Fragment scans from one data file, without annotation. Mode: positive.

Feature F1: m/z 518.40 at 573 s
# Major [over 40%]
500.10; 499.11; 501.13
# Moderate [10 to 40%]
175.97; 243.91; 401.17; 386.98; 364.97; 336.90; 174.95; 337.93; 371.05; 508.08; 389.10

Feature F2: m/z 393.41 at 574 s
# Major [over 40%]
375.08; 376.02; 276.03; 384.45
# Moderate [10 to 40%]
374.06; 134.02; 245.85; 227.99; 323.07; 357.15; 261.97; 322.13; 348.09; 265.03

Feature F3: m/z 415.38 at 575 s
# Major [over 40%]
397.10; 398.09; 396.07; 288.20; 202.97; 229.00; 399.12
# Moderate [10 to 40%]
244.02; 406.89; 405.76; 286.09; 285.09; 129.12; 284.09

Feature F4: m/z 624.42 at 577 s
# Major [over 40%]
606.17; 324.83; 605.16; 607.21
# Moderate [10 to 40%]
325.88; 282.03; 280.94; 613.95; 496.18; 495.21; 477.15; 579.07; 396.12; 588.12

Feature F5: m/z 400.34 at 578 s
# Major [over 40%]
382.06; 383.07; 286.06; 288.09; 381.12; 229.02
# Moderate [10 to 40%]
384.12; 270.08; 215.11; 230.03; 268.06; 252.99; 244.06; 268.97

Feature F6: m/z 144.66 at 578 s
# Major [over 40%]
83.99; 97.96; 125.96; 115.94
# Moderate [10 to 40%]
116.89; 102.07; 127.01
# Minor [up to 10%]
103.04; 135.48; 85.00; 97.06; 86.97; 99.09; 113.92

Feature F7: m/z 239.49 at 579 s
# Major [over 40%]
221.95; 220.91; 194.95; 192.95
# Moderate [10 to 40%]
193.98; 150.94; 135.98; 208.94; 223.00; 195.95; 181.96; 229.76; 109.99; 211.05

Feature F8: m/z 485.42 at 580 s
# Major [over 40%]
467.16; 365.02; 466.14; 468.20; 356.00
# Moderate [10 to 40%]
476.11; 370.97; 355.01; 369.08; 469.11; 475.12; 353.04; 356.98; 364.13

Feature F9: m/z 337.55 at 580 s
# Major [over 40%]
321.26; 319.04; 303.13
# Moderate [10 to 40%]
277.01; 320.14; 327.93; 279.36; 257.05; 175.08
# Minor [up to 10%]
204.94; 301.13; 328.70; 217.01; 156.94

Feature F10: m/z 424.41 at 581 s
# Major [over 40%]
405.10; 406.12; 407.08
# Moderate [10 to 40%]
414.42; 293.99; 365.01; 229.00; 415.89; 213.08; 295.04; 408.15; 306.03; 312.13; 215.11

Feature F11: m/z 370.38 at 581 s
# Major [over 40%]
254.02
# Moderate [10 to 40%]
351.05; 352.04; 353.04; 189.89; 118.00; 147.02; 354.15; 240.12; 280.91; 360.89; 241.02; 325.00; 360.15

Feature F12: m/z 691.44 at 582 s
# Major [over 40%]
630.00; 510.03; 528.06; 672.19
# Moderate [10 to 40%]
527.11; 509.04; 631.10; 673.23; 529.06; 674.19; 511.00; 346.99; 366.01; 348.02

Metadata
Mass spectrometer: LTQ FT
Preparation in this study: Direct infusion of bacterial extracts or nanoDESI-MS/MS sampling from agar cultures on LTQ FT instrument.
Sample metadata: run type: medium control; method: nanoDESI-MS/MS direct sampling; medium: ISP2 agar
Data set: Molecular networking as a dereplication strategy -Figure 4
